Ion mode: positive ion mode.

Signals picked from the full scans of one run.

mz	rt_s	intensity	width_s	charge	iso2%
116.073	84	2.0e0	3	-	-
564.910	84	2.0e0	5	-	-
126.956	84	2.0e0	6	-	-
491.898	85	2.0e0	4	-	-
104.052	85	2.7e1	6	-	-
118.090	85	6.9e0	4	-	-
111.039	86	6.1e0	3	-	-
171.034	86	4.1e0	7	-	-
464.000	86	6.1e0	5	-	-
110.015	86	6.1e0	3	-	-
362.967	87	3.0e0	4	-	-
365.119	88	6.1e0	4	-	-
421.026	89	1.8e1	4	-	-
228.049	89	1.8e1	5	-	-
123.009	89	1.4e1	4	-	-
256.932	89	5.1e0	4	-	-
156.955	89	4.1e0	4	-	-
448.972	89	8.3e0	4	-	-
147.028	90	3.3e1	4	-	-
874.938	90	1.2e1	2	-	-
116.070	90	1.0e1	2	-	-
314.983	90	8.5e0	4	-	-
278.568	90	7.1e0	4	-	-
442.983	90	2.3e1	3	-	-
102.091	90	5.9e0	5	-	-
155.975	90	5.1e0	4	-	-
230.995	91	2.8e1	3	-	-
189.124	91	1.9e1	4	-	-
201.956	91	2.6e1	4	-	-
118.946	91	3.0e0	4	-	-
125.018	92	4.1e0	3	-	-
143.959	93	1.3e1	3	-	-
246.146	93	6.1e0	3	-	-
210.927	93	3.0e0	3	-	-
128.956	94	2.7e1	7	-	-
203.039	94	3.0e0	5	-	-
272.963	94	2.0e0	3	-	-
130.970	95	2.3e1	7	-	-
114.974	95	9.1e0	4	-	-
149.957	95	5.1e0	6	-	-
104.108	95	1.1e1	8	-	-
281.055	95	9.1e0	3	-	-
156.962	95	7.1e0	4	-	-
110.006	95	3.0e0	4	-	-
102.086	96	7.4e0	5	-	-
538.162	96	2.0e0	3	-	-
143.958	97	1.6e1	3	-	-
211.965	97	1.2e1	4	-	-
160.109	97	7.1e0	3	-	-
130.967	97	3.2e1	13	-	-
170.080	97	2.1e1	4	-	-
276.006	97	1.0e1	4	-	-
256.964	97	6.6e0	6	-	-
323.091	97	6.1e0	4	-	-
128.028	98	4.1e0	5	-	-
118.941	98	3.0e0	5	-	-
149.953	98	5.1e0	4	-	-
102.053	98	3.0e0	5	-	-
275.886	99	5.1e0	2	-	-
124.049	100	2.4e1	6	-	-
166.060	100	3.1e1	6	-	-
159.971	100	8.1e0	4	-	-
142.963	100	8.1e0	3	-	-
114.976	101	1.0e1	8	-	-
158.001	101	6.1e0	4	-	-
160.103	102	3.0e0	4	-	-
121.068	103	1.8e1	5	-	-
102.087	103	5.4e0	4	-	-
201.956	103	4.1e0	2	-	-
157.020	104	5.1e0	8	-	-
539.089	104	3.0e0	3	-	-
128.956	106	3.5e1	7	-	-
276.993	107	4.9e0	3	-	-
145.962	107	6.8e0	6	-	-
139.967	108	1.2e1	5	-	-
126.962	108	5.1e0	5	-	-
140.984	108	4.1e0	5	-	-
514.132	108	3.2e1	4	-	-
330.061	108	2.5e1	4	-	-
145.929	108	7.1e0	8	-	-
158.016	108	6.1e0	5	-	-
385.082	109	1.9e1	3	-	-
313.582	109	1.1e1	5	-	-
275.985	109	4.1e0	4	-	-
135.953	109	4.1e0	7	-	-
172.065	109	6.1e0	5	-	-
537.105	110	3.0e0	3	-	-
344.009	110	1.5e1	2	-	-
202.955	111	8.1e0	2	-	-
267.056	111	3.0e0	3	-	-
666.082	112	3.4e1	3	-	-
538.128	113	3.3e1	3	-	-
119.052	113	3.3e1	2	-	-
115.962	113	8.1e0	7	-	-
131.032	113	4.1e0	4	-	-
189.962	113	3.1e1	4	-	-
219.049	114	9.1e0	6	-	-
142.961	114	5.1e0	5	-	-
175.086	114	4.2e0	4	-	-
260.164	114	2.8e1	2	-	-
